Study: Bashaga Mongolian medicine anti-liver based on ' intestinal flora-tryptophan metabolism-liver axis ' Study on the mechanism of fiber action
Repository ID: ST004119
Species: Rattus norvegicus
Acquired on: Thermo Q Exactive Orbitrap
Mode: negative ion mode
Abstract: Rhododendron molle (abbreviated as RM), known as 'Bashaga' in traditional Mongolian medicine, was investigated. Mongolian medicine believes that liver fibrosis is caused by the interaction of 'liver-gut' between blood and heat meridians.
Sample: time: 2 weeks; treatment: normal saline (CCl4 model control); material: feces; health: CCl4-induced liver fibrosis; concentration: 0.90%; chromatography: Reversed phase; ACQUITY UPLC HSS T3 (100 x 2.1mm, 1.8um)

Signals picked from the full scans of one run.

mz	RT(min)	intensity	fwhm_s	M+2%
168.889	0.78	1.9e4	20	-
196.894	0.78	1.8e4	22	-
375.830	0.78	1.7e4	35	-
323.753	0.78	1.7e4	20	-
441.773	0.78	1.6e4	15	-
159.936	0.78	1.5e4	17	-
306.750	0.78	1.4e4	20	-
309.869	0.78	1.4e4	22	-
261.775	0.78	1.4e4	26	-
341.836	0.81	5.2e4	52	-
245.904	0.81	3.9e4	43	-
116.924	0.81	3.4e4	17	-
344.865	0.81	2.8e4	13	-
498.784	0.81	1.9e4	13	-
381.787	0.81	1.3e4	26	-
307.856	0.85	2.7e5	54	-
102.947	0.85	1.2e5	69	-
263.866	0.85	5.1e4	48	-
336.859	0.85	4.0e4	46	-
337.877	0.85	3.0e4	43	-
138.906	0.85	1.9e4	20	-
182.896	0.85	1.7e4	28	-
455.787	0.85	1.6e4	9	-
228.879	0.85	1.5e4	11	-
324.846	0.88	1.2e5	52	-
368.773	0.88	4.0e4	11	-
322.851	0.88	1.8e4	20	-
198.903	0.88	1.4e4	20	-
197.939	0.88	1.2e4	20	-
136.891	0.96	3.2e5	10	-
224.908	0.96	1.8e5	52	-
135.894	0.96	1.3e5	6	-
246.886	0.96	8.9e4	6	-
375.934	0.99	3.9e5	6	-
376.910	0.99	3.7e5	6	-
148.949	0.99	3.7e5	10	-
428.841	0.99	2.8e5	6	-
435.884	0.99	2.8e5	8	-
458.870	0.99	2.8e5	8	-
278.908	0.99	2.7e5	8	-
